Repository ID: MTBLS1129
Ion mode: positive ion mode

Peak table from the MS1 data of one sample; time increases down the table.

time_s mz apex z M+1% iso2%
437 383.277 4.2e3 - - -
437 223.167 3.9e3 - - -
437 332.146 3.8e3 - - -
437 323.195 9.2e3 1 18 -
437 385.166 1.0e4 1 23 -
437 333.151 8.7e3 1 19 -
437 807.574 4.4e3 - - -
437 109.100 4.2e3 - - -
437 812.615 4.1e3 - - -
438 340.391 5.0e3 - - -
438 229.142 5.5e3 - - -
438 234.037 7.3e3 - - -
438 751.413 6.6e3 - - -
438 427.304 5.2e3 - - -
438 812.607 4.6e3 - - -
439 218.151 3.7e3 - - -
439 492.345 2.3e4 - - -
439 671.455 1.0e4 - - -
439 131.000 5.1e3 - - -
439 189.130 2.1e4 - - -
439 423.259 2.0e4 1 30 -
439 456.226 1.8e4 1 19 -
439 551.395 1.7e4 2 64 -
439 393.230 1.4e4 1 25 -
439 411.206 1.1e4 1 29 -
439 576.909 7.9e3 - - -
439 175.147 5.1e3 - - -
439 161.131 5.1e3 - - -
439 303.660 4.6e3 2 35 -
439 384.246 4.6e3 2 41 -
439 190.130 4.1e3 - - -
439 479.194 3.6e3 - - -
439 655.478 3.6e3 - - -
440 366.269 1.7e4 2 60 -
440 577.413 1.7e4 - - -
440 411.201 1.1e4 1 29 -
440 383.244 8.4e3 2 39 -
440 443.251 7.4e3 - - -
440 207.103 6.5e3 2 29 -
440 507.218 6.1e3 - - -
440 669.414 6.0e3 - - -
440 461.218 5.8e3 1 31 -
440 818.432 4.2e3 1 59 -
440 377.466 4.0e3 - - -
440 206.106 1.6e4 2 26 -
440 548.405 1.2e4 2 56 -
440 539.160 9.6e3 1 41 36
440 523.190 4.6e3 - - -
440 189.631 7.1e3 - - -
440 247.241 4.3e3 - - -
440 399.259 3.9e3 - - -
441 427.287 1.3e4 - - -
441 665.466 7.6e3 - - -
441 443.252 6.6e3 - - -
442 142.977 7.2e3 - - -
442 299.256 4.6e3 - - -
443 428.333 6.8e3 - - -
443 425.214 4.9e3 - - -
443 337.103 4.5e3 - - -
443 362.240 3.8e3 - - -
443 186.979 3.5e3 - - -
443 384.306 3.5e3 - - -
444 751.395 8.2e3 1 43 -
444 217.107 8.2e3 - - -
444 478.328 7.1e3 1 29 -
444 261.130 6.0e3 - - -
444 516.385 4.5e3 1 33 -
444 142.982 7.1e3 - - -
445 450.290 5.7e3 - - -
445 730.529 5.4e3 - - -
445 566.447 3.7e3 - - -
445 492.345 2.1e4 - - -
445 383.279 4.4e3 - - -
446 308.188 1.1e4 1 17 -
446 494.323 6.0e3 - - -
446 333.237 5.8e3 1 28 -
446 514.325 4.3e3 - - -
446 369.184 1.1e4 1 25 -
446 326.161 8.1e3 - - -
446 450.299 5.5e3 - - -
446 566.455 4.2e3 - - -
446 344.172 3.8e3 - - -
447 387.162 8.0e3 1 30 -
447 435.180 4.8e3 1 30 -
447 400.299 4.2e3 - - -
447 385.167 2.3e4 - - -
447 311.236 1.9e4 1 22 -
447 293.226 4.6e3 1 28 -
447 834.602 4.3e3 - - -
447 713.441 3.6e3 - - -
448 351.219 7.9e3 - - -
448 813.681 5.9e3 - - -
448 215.092 5.5e3 - - -
449 444.331 1.6e4 1 26 -
449 280.095 4.1e3 - - -
449 111.090 3.5e3 - - -
449 149.081 6.6e3 - - -
449 400.305 4.7e3 - - -
449 166.104 4.4e3 - - -
449 566.452 3.6e3 - - -
449 378.297 6.5e3 1 24 -
449 679.419 6.4e3 1 45 -
449 325.271 4.8e3 - - -
450 217.104 7.5e3 - - -
450 229.140 6.7e3 - - -
450 384.307 4.1e3 - - -
450 125.083 1.2e4 - - -
450 516.387 4.3e3 - - -
450 310.310 9.2e3 - - -
450 167.989 9.0e3 - - -
450 77.037 7.0e3 - - -
450 382.310 4.1e3 - - -
451 343.286 2.4e4 1 13 -
451 256.263 1.6e4 1 18 -
451 182.960 4.7e3 - - -
451 264.268 3.7e3 - - -
451 218.151 3.7e3 - - -
451 166.107 4.6e3 - - -
451 381.297 3.6e3 - - -
452 334.207 1.1e4 1 20 -
452 318.227 1.0e4 1 30 16
452 293.178 8.9e3 1 20 -
452 234.040 8.8e3 - - -
452 299.197 5.7e3 1 19 -
452 255.232 1.5e4 - - -
452 350.177 4.8e3 - - -
452 359.240 4.5e3 - - -
452 412.778 3.7e3 - - -
452 309.144 5.1e3 - - -
453 721.058 1.9e4 - - -
453 368.197 1.5e4 2 43 -
453 735.671 1.3e4 - - -
453 377.186 1.0e4 2 50 -
453 325.139 5.2e3 - - -
453 753.365 5.1e3 - - -
453 529.254 4.4e3 - - -
453 360.214 3.7e3 2 74 -
453 455.181 1.6e4 1 26 -
453 721.190 1.2e4 - - -
453 159.076 1.1e4 - - -
453 714.743 1.0e4 - - -
453 804.395 6.7e3 1 48 -
453 473.413 6.1e3 - - -
453 633.519 5.4e3 1 43 -
453 753.358 5.2e3 - - -
453 378.183 5.2e3 2 39 -
454 484.469 3.7e3 - - -
454 626.394 4.1e3 - - -
454 261.130 7.1e3 - - -
455 327.215 2.0e4 1 36 17
455 235.169 1.9e4 1 20 -
455 669.417 1.5e4 1 38 11
455 259.170 1.4e4 - - -
455 812.612 1.0e4 - - -
455 135.116 5.2e3 - - -
455 115.053 5.1e3 - - -
455 203.178 5.0e3 - - -
455 223.167 5.0e3 - - -
455 177.163 4.7e3 - - -
455 824.552 4.6e3 - - -
455 163.147 4.3e3 - - -
455 249.185 4.3e3 - - -
455 755.374 4.2e3 1 41 102
455 209.153 4.2e3 - - -
455 121.101 4.1e3 - - -
455 358.158 4.0e3 - - -
455 733.379 1.9e4 1 48 -
455 359.166 1.9e4 - - -
455 687.385 1.0e4 1 47 46
455 207.136 1.0e4 - - -
455 411.182 8.6e3 1 24 -
455 782.851 8.2e3 - - -
455 829.554 5.8e3 - - -
455 128.061 5.7e3 - - -
455 417.199 5.7e3 - - -
455 754.535 5.7e3 - - -
455 566.454 5.0e3 1 35 -
455 851.553 4.9e3 1 38 -
455 848.541 4.9e3 1 40 -
455 790.560 4.8e3 - - -
455 131.084 4.8e3 - - -
455 171.115 4.2e3 - - -
455 365.161 6.3e3 - - -
455 829.544 5.9e3 - - -
455 876.566 5.6e3 - - -
455 675.429 5.1e3 1 51 -
455 218.154 4.1e3 - - -
456 417.194 6.0e3 - - -
456 740.484 4.2e3 - - -
456 732.553 4.2e3 - - -
456 261.127 7.3e3 - - -
456 480.347 5.2e3 - - -
457 790.553 3.5e3 - - -
457 313.272 1.9e4 1 19 -
457 425.286 1.5e4 1 22 -
457 142.986 3.8e3 - - -
458 735.570 4.2e3 - - -
458 109.075 3.5e3 - - -
458 125.085 1.2e4 - - -
458 546.485 7.1e3 - - -
